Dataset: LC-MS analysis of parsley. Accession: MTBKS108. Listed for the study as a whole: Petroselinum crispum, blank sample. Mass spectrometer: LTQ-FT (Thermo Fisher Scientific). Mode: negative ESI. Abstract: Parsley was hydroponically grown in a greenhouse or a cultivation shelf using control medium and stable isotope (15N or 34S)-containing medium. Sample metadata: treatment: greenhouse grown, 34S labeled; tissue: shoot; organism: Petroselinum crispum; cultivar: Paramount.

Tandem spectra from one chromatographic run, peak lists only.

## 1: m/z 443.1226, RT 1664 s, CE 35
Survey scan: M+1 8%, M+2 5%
mz,intensity
156.9976,3
175.0068,4
233.1104,1
249.1497,1
251.1208,8
347.1378,1
363.0682,3
383.1513,2
396.1859,11
397.2783,3
407.1250,4
425.1695,100

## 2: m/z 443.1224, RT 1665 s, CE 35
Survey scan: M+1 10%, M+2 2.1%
mz,intensity
156.9643,4
174.9987,3
233.1058,1
249.0927,3
251.1353,9
363.1458,2
383.1591,1
395.3845,1
396.3131,7
397.2483,2
407.1053,3
425.2293,100

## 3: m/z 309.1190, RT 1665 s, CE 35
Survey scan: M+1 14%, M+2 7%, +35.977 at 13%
mz,intensity
100.9454,34
112.9938,40
118.9518,36
129.0312,26
143.0251,15
145.1498,16
146.0101,50
147.0707,100
161.0163,22
179.0681,58
217.1810,72
224.9987,21
237.1259,66
243.1934,9
245.2240,30
249.1501,10
263.1273,82
265.1165,13
272.1369,10
273.1821,13
290.1907,12
291.2435,26

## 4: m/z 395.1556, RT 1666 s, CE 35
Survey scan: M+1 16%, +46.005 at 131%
mz,intensity
112.9422,14
149.0345,14
157.1760,8
158.8403,11
160.9100,18
174.8682,21
191.0818,7
221.1063,33
235.0974,13
263.0410,11
264.2372,14
292.9686,10
294.1683,25
297.2327,8
323.1915,6
335.2143,10
337.1815,41
350.2725,7
351.1736,49
353.2133,20
378.1209,22
379.2270,100

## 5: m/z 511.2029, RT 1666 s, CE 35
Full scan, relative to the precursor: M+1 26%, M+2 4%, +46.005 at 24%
mz,intensity
157.1573,13
158.9632,3
161.0564,15
174.9357,14
217.0889,6
241.1098,4
293.3510,4
335.1861,68
341.1870,20
347.2591,4
393.2232,5
395.3533,6
405.2087,5
419.3632,9
424.2861,3
431.4089,4
451.2090,54
465.3207,55
467.2542,7
475.1978,10
493.1797,100
495.6821,5

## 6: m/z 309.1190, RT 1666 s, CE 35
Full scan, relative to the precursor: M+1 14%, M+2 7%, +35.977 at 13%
mz,intensity
115.0006,1
143.1323,2
145.9919,36
147.0721,3
148.0222,2
181.1266,2
188.0876,1
196.0072,1
217.1076,52
221.2412,1
239.2806,3
240.8973,1
243.1293,10
245.2503,28
249.0203,2
251.2382,2
265.1080,100
267.0788,5
275.1915,2
283.1960,1
293.2664,7
295.9039,2

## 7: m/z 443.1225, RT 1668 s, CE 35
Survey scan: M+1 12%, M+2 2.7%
mz,intensity
156.9286,3
175.0360,3
249.1440,1
251.1447,9
347.2075,1
363.2140,2
383.1484,2
396.2323,1
397.2166,2
407.2236,3
425.1416,100

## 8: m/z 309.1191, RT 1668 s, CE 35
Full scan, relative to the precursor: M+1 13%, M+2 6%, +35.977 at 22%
mz,intensity
101.0298,14
112.8935,33
118.9725,28
129.1324,19
142.9810,14
145.1138,11
146.0879,35
147.0360,57
159.0343,6
160.9860,20
179.0024,46
209.0956,6
217.1657,57
224.9015,15
235.2068,6
237.1810,100
243.1451,25
245.2142,21
249.0559,11
263.1468,23
273.1346,6
291.1575,14

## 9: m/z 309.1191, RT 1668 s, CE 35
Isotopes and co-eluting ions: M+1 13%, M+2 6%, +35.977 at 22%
mz,intensity
138.9418,2
146.1094,34
148.0651,1
181.0872,3
217.1129,64
219.0200,2
225.1865,2
239.1753,6
243.2849,6
244.1943,2
245.2444,22
251.2229,1
265.1027,100
267.3219,6
269.0268,1
275.1153,3
292.0387,1
293.2341,6
295.8859,2

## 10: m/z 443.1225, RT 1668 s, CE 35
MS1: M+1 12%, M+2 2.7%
mz,intensity
156.9829,3
158.0351,2
174.9371,3
250.2935,1
251.1394,5
252.1393,9
357.2198,3
363.1233,2
364.2136,2
383.4578,1
407.3954,1
408.2537,3
425.2927,40
426.1967,100
428.4455,1

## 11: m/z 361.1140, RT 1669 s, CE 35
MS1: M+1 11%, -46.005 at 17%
mz,intensity
188.1930,2
198.9229,1
215.0898,1
258.7422,2
260.9313,3
297.0266,51
301.2245,2
315.0442,100
317.1136,2
342.1556,1
343.1474,12

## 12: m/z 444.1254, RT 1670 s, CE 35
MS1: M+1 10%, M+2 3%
mz,intensity
156.9894,4
175.0345,4
175.9708,1
233.0073,1
249.1592,2
250.1608,2
251.0771,6
252.0167,6
348.2044,1
357.1214,7
363.0765,2
364.1877,1
383.1012,2
384.2357,2
400.1578,1
407.1631,2
408.1461,3
425.2570,69
426.1954,100

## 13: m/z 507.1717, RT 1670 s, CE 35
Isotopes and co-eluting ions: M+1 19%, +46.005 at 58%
mz,intensity
149.0082,2
172.9385,1
191.1250,4
194.8544,1
233.1067,9
293.0475,97
364.9716,1
387.2365,3
411.3635,2
417.1769,1
459.1638,99
461.2233,2
463.1224,1
471.2758,21
489.0959,100

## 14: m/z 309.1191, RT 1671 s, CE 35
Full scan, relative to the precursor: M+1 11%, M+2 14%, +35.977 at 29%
mz,intensity
123.0894,2
145.0580,6
146.0821,43
147.1884,3
161.0703,2
179.0332,3
211.0524,2
217.1064,57
218.9767,5
237.2016,2
238.1542,2
239.0807,4
243.1259,16
244.1245,2
245.2184,34
251.2432,2
265.1420,100
267.3120,3
269.0445,2
275.1754,6
283.0608,4
293.2097,6

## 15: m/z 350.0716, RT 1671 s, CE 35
mz,intensity
113.0020,2
118.9777,1
126.1070,5
142.0322,6
143.0843,1
146.0723,1
156.1452,1
169.9251,12
172.1021,5
178.9604,3
184.0979,14
187.1821,2
188.1905,100
212.2452,1
230.1251,15
242.1676,3

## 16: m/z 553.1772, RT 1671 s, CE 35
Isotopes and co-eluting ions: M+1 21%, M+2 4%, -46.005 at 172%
mz,intensity
247.0669,20
312.8488,48
314.9980,26
347.2556,20
359.0792,26
365.3665,25
381.9785,18
390.2986,26
391.0201,26
407.2240,20
429.9028,26
449.3380,55
455.0550,23
473.3605,24
490.4193,29
491.5502,36
507.0187,98
508.5333,32
509.3046,35
517.6649,39
534.2551,100
535.2587,46

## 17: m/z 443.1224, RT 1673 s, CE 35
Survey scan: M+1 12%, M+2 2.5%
mz,intensity
156.9645,4
158.0641,1
175.0417,2
250.0810,2
251.0953,4
252.1574,7
357.1371,7
364.2015,2
384.2490,2
408.2433,3
425.4412,14
426.1864,100

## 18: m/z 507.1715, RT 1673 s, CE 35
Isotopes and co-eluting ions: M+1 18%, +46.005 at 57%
mz,intensity
190.9978,5
195.0786,3
233.0866,13
293.0828,100
365.2531,1
459.0721,97
471.2165,25
489.0897,84

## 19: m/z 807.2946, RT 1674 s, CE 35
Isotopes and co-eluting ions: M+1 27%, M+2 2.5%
mz,intensity
290.1394,8
359.1111,8
361.2769,8
446.7462,12
456.0328,11
542.1553,16
573.3036,12
587.1411,29
621.2523,10
639.2676,11
650.7161,20
675.3286,10
676.5035,8
687.1276,100
715.7569,20
747.4969,10
760.9454,19
763.3406,33
765.1070,32
771.2010,24
789.1446,61
790.1744,13

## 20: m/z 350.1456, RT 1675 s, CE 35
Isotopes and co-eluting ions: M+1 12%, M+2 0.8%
mz,intensity
113.0116,1
114.1096,1
119.0197,1
126.0144,5
128.0625,1
142.0932,6
156.1145,2
160.9953,1
169.9485,11
172.1545,5
178.9923,3
184.0086,14
186.1171,1
188.0406,100
230.1419,12
242.1674,2

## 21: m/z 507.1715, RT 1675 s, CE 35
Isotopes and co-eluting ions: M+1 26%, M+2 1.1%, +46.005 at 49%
mz,intensity
148.9576,2
191.0818,4
194.9950,1
233.0998,13
293.0981,100
353.2905,1
365.1116,2
459.1313,98
471.2377,23
489.1471,91

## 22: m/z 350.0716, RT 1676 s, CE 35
mz,intensity
112.9900,2
118.9482,1
126.0556,4
128.1661,2
142.0905,5
143.1061,2
146.1488,1
156.1482,2
160.9185,1
170.0517,11
172.1567,4
178.9559,3
184.0623,15
188.0778,100
212.1541,1
230.1477,15
242.1584,2

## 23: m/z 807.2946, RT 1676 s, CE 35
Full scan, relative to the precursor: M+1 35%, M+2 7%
mz,intensity
278.8147,8
329.2354,7
345.0068,5
421.1713,5
425.3147,7
539.9681,11
566.3981,6
575.1722,10
617.0849,16
645.1600,44
651.3878,27
662.6343,31
679.2064,14
687.3315,100
688.4111,10
717.1282,8
718.3766,7
747.2872,18
759.2890,6
765.1231,52
776.6589,16
788.9921,91

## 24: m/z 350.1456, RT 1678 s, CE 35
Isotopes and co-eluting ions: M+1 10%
mz,intensity
100.9723,1
112.9738,2
125.9755,8
127.9741,2
141.9915,5
143.0329,2
155.9941,1
161.1383,1
169.0235,1
170.0070,18
172.1086,4
179.0334,5
184.0554,17
186.1282,1
188.0185,100
230.0656,15
242.1730,2
332.2673,1

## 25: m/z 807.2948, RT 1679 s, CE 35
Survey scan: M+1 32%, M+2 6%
mz,intensity
245.2953,28
340.9930,15
383.1270,11
389.2104,12
443.3158,21
591.1294,31
603.3981,14
611.1777,13
626.6087,14
645.2360,17
658.1235,17
669.2828,30
687.3004,90
705.3779,10
718.8061,25
735.3134,12
747.2742,40
753.3689,23
761.3983,16
765.4284,100
784.7593,14
789.2936,45

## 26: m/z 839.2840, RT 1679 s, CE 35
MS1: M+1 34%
mz,intensity
317.0953,69
431.0925,43
443.5017,41
670.3542,46
694.5714,75
723.5917,66
724.2857,26
757.7258,47
795.3762,100
821.1024,23

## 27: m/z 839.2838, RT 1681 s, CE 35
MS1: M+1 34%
mz,intensity
342.9891,11
425.3026,28
495.5078,21
559.7217,27
601.2958,14
718.8989,12
762.1979,27
773.4999,43
777.8676,17
795.3221,100
820.1891,62

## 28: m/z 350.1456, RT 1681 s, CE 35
mz,intensity
113.0016,2
114.1158,1
118.8627,1
125.9911,5
128.0143,2
142.0763,6
146.0631,1
156.1518,2
169.9870,10
172.2030,5
178.9296,3
184.0792,11
188.1499,100
230.0838,17
242.1028,1
306.2793,1
308.2925,1
332.2614,1

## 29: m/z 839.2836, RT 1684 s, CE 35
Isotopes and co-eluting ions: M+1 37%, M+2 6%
mz,intensity
343.3518,100
385.2706,72
443.2231,52
508.0336,27
677.2151,87
723.2719,34
746.8937,67
751.2742,34
773.6042,31
795.2606,49

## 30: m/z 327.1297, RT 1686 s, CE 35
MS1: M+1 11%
mz,intensity
101.0149,5
126.0113,14
149.9283,8
161.9781,2
162.9981,3
164.9644,100
191.9233,3
206.8963,10
211.1504,4
225.1824,9
226.9624,4
235.0581,2
239.2913,6
253.1458,3
257.2715,8
281.1396,51
283.2590,5
284.2561,5
291.2676,4
294.7117,2
300.0323,2
309.2368,32
